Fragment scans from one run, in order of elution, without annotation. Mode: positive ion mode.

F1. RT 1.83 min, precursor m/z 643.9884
350.3546 246, 458.8232 739, 507.0633 973, 518.7907 856, 558.7601 324, 595.0131 999

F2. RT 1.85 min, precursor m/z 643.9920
240.1194 180, 302.0170 470, 314.8364 429, 412.7556 579, 442.8680 410, 446.8591 999, 451.9864 699, 478.8754 669, 512.7985 529, 560.7418 719, 563.8193 799, 594.5439 909, 598.8997 689, 600.9424 559, 608.7733 360, 630.2558 789, 634.2654 419

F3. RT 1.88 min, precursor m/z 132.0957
113.9637 999

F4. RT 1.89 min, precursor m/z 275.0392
133.0992 323, 194.0861 514, 195.0889 427, 210.0846 315, 211.0901 299, 212.9121 257, 219.1307 323, 226.0723 999, 227.0672 299, 234.9469 253, 243.9101 427, 248.9467 141, 251.0349 402, 257.9632 327, 266.9554 170, 266.9888 290, 273.1765 203

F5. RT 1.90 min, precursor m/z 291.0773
107.0424 93, 123.0427 474, 123.0878 142, 139.0390 999, 160.0581 84, 161.0575 82, 165.0506 153, 189.0593 47, 205.0899 137, 207.0637 298, 219.1584 101, 221.0616 66, 229.0877 98, 249.0879 114, 261.0848 76, 262.1744 50, 275.0534 96

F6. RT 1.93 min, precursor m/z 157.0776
84.9592 999, 106.9903 769, 115.9673 973, 129.0681 610, 155.0641 743

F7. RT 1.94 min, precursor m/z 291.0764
119.0459 26, 123.0421 279, 139.0379 999, 140.0398 84, 147.0419 59, 147.8365 37, 148.0396 73, 161.0543 25, 165.0535 273, 169.0536 72, 179.0381 50, 179.0669 49, 180.0807 50, 201.1031 20, 207.0620 230, 208.0699 34, 233.9019 21, 245.9709 45, 249.0771 40, 251.0911 57, 256.9027 33, 273.0703 52, 284.0009 33

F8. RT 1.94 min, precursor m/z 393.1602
259.0202 671, 265.1227 481, 270.1073 168, 291.0812 525, 292.1332 598, 303.0885 561, 304.0995 780, 322.0707 379, 328.9653 751, 339.8510 314, 361.1391 999, 362.9359 357, 366.0467 664, 372.8922 306, 391.2161 408

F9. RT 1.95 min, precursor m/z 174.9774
129.1003 653, 130.1180 722, 148.0779 553, 152.0307 830, 154.0603 999, 156.9785 430, 157.9542 115, 157.9687 192

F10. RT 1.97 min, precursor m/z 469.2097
190.1719 130, 244.0201 695, 244.8645 999, 275.0416 504, 281.1005 565, 289.8996 739, 317.0102 165, 365.0851 556, 386.9123 886, 387.9966 878, 394.8790 521, 397.7035 174, 408.9374 869, 412.4674 417, 428.9206 269, 439.2408 139, 442.0597 348, 451.2148 304, 467.1686 469, 467.7061 191

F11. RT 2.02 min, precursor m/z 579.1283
123.0443 202, 127.0415 571, 128.0382 275, 135.0409 187, 151.0365 223, 163.0369 285, 163.0946 189, 177.0443 176, 225.0479 221, 246.8739 296, 247.0535 179, 255.0763 278, 257.0453 304, 259.0533 164, 274.0058 174, 289.0737 423, 291.0857 747, 292.0807 249, 297.2025 288, 346.9309 189, 347.1958 184, 349.8435 311, 367.9713 218, 368.8522 176, 396.9268 184, 405.3314 208, 409.0893 566, 409.1388 288, 427.0974 999, 439.0892 604, 444.2240 215, 449.0996 195, 454.9025 176, 467.1538 166, 483.1495 158, 514.7730 267

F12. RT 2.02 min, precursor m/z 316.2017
159.0631 498, 213.0740 325, 216.1251 999, 217.1175 247, 239.0186 321, 239.0435 94, 240.1205 286, 241.8388 212, 246.1595 270, 280.9733 470, 291.0954 309, 295.9201 188, 312.6840 70, 314.1865 325

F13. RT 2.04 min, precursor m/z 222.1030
90.9751 727, 97.0740 605, 105.0479 999, 184.9996 969, 186.9660 747, 204.0477 262, 206.9857 656, 216.9632 494

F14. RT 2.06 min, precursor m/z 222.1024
145.0266 869, 177.1210 901, 205.1229 999

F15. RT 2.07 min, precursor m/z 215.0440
123.0417 144, 139.0372 999, 151.0385 204, 160.9932 167, 183.0305 158, 192.0310 110, 192.9771 190, 199.2085 27, 204.0440 238, 209.0061 135

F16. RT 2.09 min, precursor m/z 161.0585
84.9597 306, 100.9871 147, 104.0284 227, 119.0020 202, 124.0519 171, 125.0488 233, 125.9827 147, 126.0399 219, 130.9676 159, 139.0500 999, 143.9973 198, 149.0071 173

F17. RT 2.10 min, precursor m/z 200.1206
95.0844 137, 112.1090 137, 154.1214 999, 155.1237 67, 182.1130 47

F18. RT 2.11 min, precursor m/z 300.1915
89.0592 44, 133.0839 133, 177.1141 90, 283.1750 999, 284.1786 124

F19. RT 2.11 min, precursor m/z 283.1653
87.0429 44, 89.0593 659, 98.9746 28, 133.0829 999, 133.1751 25, 134.0892 46, 135.0054 24, 177.1124 559, 178.1118 84, 179.1125 66, 181.0150 29, 181.1602 40, 195.1182 179, 196.1296 61, 203.0390 60, 221.0098 57, 221.1397 39, 222.1363 127, 229.9153 91, 239.1501 121, 242.9000 71, 251.0915 86, 263.9086 217, 264.2426 45, 281.1049 64

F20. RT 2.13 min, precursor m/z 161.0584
84.9591 301, 98.0892 49, 119.0007 172, 125.9901 174, 126.0414 332, 139.0486 999, 142.9993 112, 143.9960 248, 148.0547 555, 153.0455 174

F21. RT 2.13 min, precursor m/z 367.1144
85.0638 24, 163.0282 24, 189.0422 103, 207.0521 81, 208.0545 20, 224.0675 20, 233.0705 75, 247.0927 40, 250.0628 23, 251.0811 107, 252.0779 23, 277.0966 149, 278.0923 21, 321.1221 999, 322.1213 75, 365.1381 29, 365.1817 31

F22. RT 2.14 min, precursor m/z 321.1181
101.0575 245, 119.9129 133, 121.0659 489, 142.0936 965, 158.1104 189, 202.1229 391, 202.8722 363, 207.0521 433, 223.9306 489, 231.0217 489, 231.0450 461, 257.9206 349, 263.1855 98, 270.9239 238, 272.9357 748, 275.8986 643, 277.1009 349, 287.0601 804, 319.1364 999, 319.1783 615, 319.2808 398

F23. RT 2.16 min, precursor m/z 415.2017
107.0512 271, 108.0775 162, 117.0506 277, 133.0820 245, 151.0936 626, 171.0620 386, 173.0785 235, 176.0969 185, 186.0088 206, 196.1248 235, 215.0902 999, 217.1033 227, 233.0855 164, 256.8735 232, 259.1140 219, 277.1277 170, 280.1420 287, 291.8642 193, 297.9525 227, 304.1451 162, 305.1142 172, 332.8805 141, 337.1317 347, 347.1664 237, 348.9863 154, 350.8607 185, 352.1201 222, 360.8553 180, 365.1760 243, 383.1927 292, 383.2253 300, 384.1935 162, 385.4369 316, 390.0646 198, 394.9240 175, 413.0990 159

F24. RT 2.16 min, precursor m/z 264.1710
120.0818 182, 122.0812 237, 128.0692 158, 134.1008 289, 146.0778 999, 146.9924 203, 205.0721 103, 217.0735 225, 220.0966 267, 228.1598 200, 237.0490 191, 237.7766 64, 241.9238 243, 246.1725 307, 255.9352 106

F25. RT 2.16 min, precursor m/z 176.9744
140.9576 231, 142.0475 220, 158.0057 126, 158.9677 262, 159.9650 296, 174.9788 144, 176.9771 999

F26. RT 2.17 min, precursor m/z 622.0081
204.9722 256, 210.9229 278, 225.9381 241, 229.0257 244, 266.9242 168, 273.1505 195, 285.9487 183, 288.9338 153, 289.0732 217, 307.9553 214, 309.8393 534, 311.9410 174, 332.9499 269, 333.9374 214, 349.9577 299, 367.9767 168, 371.9769 177, 393.9697 226, 400.9544 364, 411.9912 171, 415.9732 260, 435.9954 162, 454.8427 250, 455.9745 226, 468.4742 354, 475.9925 782, 477.9950 165, 505.9001 192, 509.9252 211, 519.7928 186, 540.0016 999, 556.4530 247, 558.0105 470, 559.8688 195, 560.0327 250, 576.0876 241

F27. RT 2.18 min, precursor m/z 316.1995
102.0928 999, 105.0325 107, 123.1189 150, 127.9731 134, 128.1031 45, 149.0632 138, 184.1712 92, 185.1284 84, 203.1227 86, 207.0584 94, 211.0910 34, 219.0545 90, 242.0152 119, 244.0479 106, 247.0715 23, 268.9780 84, 281.1356 107, 285.9941 61, 291.0458 83, 303.1171 106

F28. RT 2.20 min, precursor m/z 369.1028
93.9693 132, 137.0590 470, 185.0858 668, 232.1045 456, 271.0883 492, 278.2210 500, 294.1174 999, 294.3235 132, 302.0711 632, 305.3042 558, 315.0506 397, 327.0522 191, 352.2166 338, 367.0919 448

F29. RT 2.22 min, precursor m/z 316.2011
102.0898 999, 115.0407 73, 123.1159 102, 149.0567 72, 160.0640 127, 170.1952 74, 171.0315 107, 178.0611 78, 181.0939 121, 182.0591 115, 194.0566 180, 197.0700 84, 208.9023 127, 209.0783 238, 216.0853 72, 227.0925 70, 227.1726 37, 235.1014 90, 242.9075 104, 263.8824 113, 264.0939 78, 270.9160 90, 277.9332 96, 279.9513 134, 280.8911 88, 281.0723 84, 281.1012 105, 282.1047 84, 298.0076 105, 298.1331 105, 299.1141 42

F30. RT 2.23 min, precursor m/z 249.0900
109.0282 338, 118.0264 497, 132.0434 450, 138.0106 232, 143.0638 258, 145.0154 360, 158.9280 280, 163.0274 330, 166.0942 218, 167.0461 305, 184.9354 225, 185.0732 392, 189.0588 113, 196.0627 538, 197.0723 465, 207.0533 519, 214.1476 305, 227.0850 999, 228.9896 301, 231.0534 567, 231.1382 214, 232.9282 200, 233.0671 853, 238.8273 65

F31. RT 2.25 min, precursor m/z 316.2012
79.0956 199, 85.0282 234, 102.0923 879, 123.1163 710, 123.8293 92, 124.0488 262, 133.0514 282, 145.0186 140, 149.0607 273, 164.0442 129, 179.0356 179, 179.9999 52, 184.0724 118, 185.0815 188, 187.1068 116, 191.0339 168, 193.0554 181, 194.0518 186, 197.0613 168, 197.0789 385, 203.0703 151, 209.0826 999, 227.1106 162, 230.9930 260, 235.1106 197, 236.0753 234, 236.8850 164, 245.1456 170, 251.0740 129, 268.2125 177, 280.0177 122, 281.1035 83, 281.1493 63, 282.1602 48, 283.1475 184, 299.1075 201

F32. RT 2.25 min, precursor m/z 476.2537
127.0349 57, 133.0845 58, 153.0528 100, 154.0568 77, 171.0649 123, 172.0609 72, 177.1117 113, 185.0809 278, 197.1270 98, 209.0784 195, 215.0879 183, 227.0868 63, 229.1059 185, 239.1438 128, 249.0996 105, 251.0916 70, 259.1160 452, 260.1204 72, 266.0660 67, 273.1351 68, 277.1426 89, 291.1634 74, 300.9232 96, 303.1451 320, 304.1422 95, 305.1525 68, 331.4099 56, 365.1885 117, 366.1749 56, 380.9073 63, 411.8266 67, 415.1056 59, 427.2168 999, 428.2201 108, 447.0011 67, 459.2495 91

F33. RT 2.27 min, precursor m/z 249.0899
97.0253 309, 111.0406 263, 119.0346 354, 122.0298 219, 134.0339 294, 136.0286 229, 138.0465 294, 139.0496 432, 147.0476 195, 149.0374 302, 151.0506 296, 153.0519 343, 159.0438 211, 160.0536 250, 161.0047 294, 163.0304 325, 166.0546 200, 166.9589 182, 168.0568 900, 170.0668 528, 171.0525 354, 175.0586 492, 183.0470 211, 187.0223 190, 189.0651 286, 196.0675 346, 207.0537 593, 215.0196 296, 219.0503 252, 226.0647 208, 227.0866 494, 229.9615 200, 231.0023 213, 232.0585 299, 233.0842 999, 235.0479 403

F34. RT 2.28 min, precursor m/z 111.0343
88.0245 392, 90.5225 88, 97.0267 479, 98.5095 999, 99.5316 337

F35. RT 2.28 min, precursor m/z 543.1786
189.0360 66, 190.9960 49, 207.0562 39, 213.9094 65, 234.9584 49, 243.0462 34, 257.0614 32, 259.0673 65, 261.0497 58, 268.1216 31, 295.9040 53, 303.0762 33, 317.0973 43, 321.0896 43, 347.1002 56, 362.8227 36, 368.8774 42, 388.8915 70, 391.1180 36, 409.0921 41, 409.1380 61, 428.8707 29, 453.1605 30, 454.1603 30, 457.1588 55, 462.4768 43, 497.1895 999, 497.2494 45, 498.1958 220, 498.4967 122, 499.2042 50, 499.4956 49, 508.0097 48, 509.4990 54, 540.1464 37, 541.0925 31

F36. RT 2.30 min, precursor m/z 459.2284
97.0289 98, 109.0279 160, 111.0452 83, 117.0564 128, 119.0704 73, 129.0506 125, 133.0825 175, 141.0530 230, 145.0166 63, 151.0950 358, 153.0536 443, 171.0642 175, 175.0970 86, 195.1185 262, 197.0818 291, 215.0916 526, 216.0945 302, 217.1023 74, 229.1028 102, 239.1385 64, 249.0979 90, 259.1164 999, 260.1176 160, 261.1313 82, 277.1280 111, 303.1441 642, 304.1463 146, 306.1764 75, 321.1535 183, 327.1687 73, 347.1782 104, 404.0059 76, 419.9965 92, 427.2191 440, 428.2202 84, 448.9295 69

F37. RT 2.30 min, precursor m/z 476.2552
97.0194 172, 107.0696 318, 142.0567 234, 151.0938 195, 153.0553 387, 170.0619 294, 185.0788 329, 188.0722 169, 202.0353 188, 215.0839 230, 217.1043 169, 227.1025 206, 232.1189 179, 239.1459 438, 241.1113 331, 249.0987 508, 259.1206 698, 293.0368 220, 295.1068 172, 303.1437 818, 321.1591 310, 329.1657 336, 347.1720 371, 365.1747 320, 366.1828 188, 371.0336 236, 371.1530 267, 410.8463 230, 422.1910 264, 427.2089 999, 428.8465 174, 429.2246 280, 432.8485 197, 445.2346 220, 448.0097 183, 459.2214 230

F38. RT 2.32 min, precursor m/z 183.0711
97.9765 84, 100.9894 102, 107.0828 87, 113.9642 87, 126.0389 132, 133.9786 84, 137.0013 125, 138.0234 104, 139.0492 448, 143.0033 87, 148.0533 123, 159.9708 313, 161.0643 999, 162.0019 27, 162.0617 53, 163.0240 106, 163.1306 65, 177.9766 155, 178.9747 29

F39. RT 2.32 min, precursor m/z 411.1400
96.0890 42, 189.0465 100, 208.0347 38, 215.0534 50, 221.0699 42, 227.0598 44, 228.1249 106, 233.0696 133, 249.0940 68, 259.0828 87, 277.0958 141, 278.1040 61, 299.0372 36, 321.1287 64, 322.1335 40, 348.8568 50, 363.6756 53, 365.0620 26, 365.1505 999, 366.1526 230, 367.1513 32, 367.1842 24, 368.2240 29, 369.8756 29, 372.8625 45, 376.3108 36, 388.8845 50, 390.8778 37, 407.0278 30, 409.1920 115

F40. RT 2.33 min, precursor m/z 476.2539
97.0241 250, 101.0189 191, 110.9770 373, 113.0588 433, 153.0647 299, 171.0690 367, 172.0654 165, 175.0944 230, 195.1197 185, 215.0926 273, 216.0946 205, 217.1133 487, 232.0606 333, 238.1441 347, 239.1498 253, 240.1461 208, 249.0985 444, 265.1003 228, 273.0530 290, 277.1557 285, 287.0170 219, 292.9005 305, 303.1382 515, 321.1210 288, 347.1621 202, 365.1412 307, 365.1734 216, 391.1871 245, 420.7694 270, 427.2152 999, 433.1415 202, 450.8507 213, 451.9963 353, 456.8315 205, 465.9558 268, 474.2349 293

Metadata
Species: Homo sapiens
Acquired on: maXis
Clinical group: healthy
Method: C18 reverse phase, ESI positive, maXis
Extract: ethanol-water 1:1
Material: facial skin swab
Study: Shiseido skin samples
Keywords: skin, beauty products
Repository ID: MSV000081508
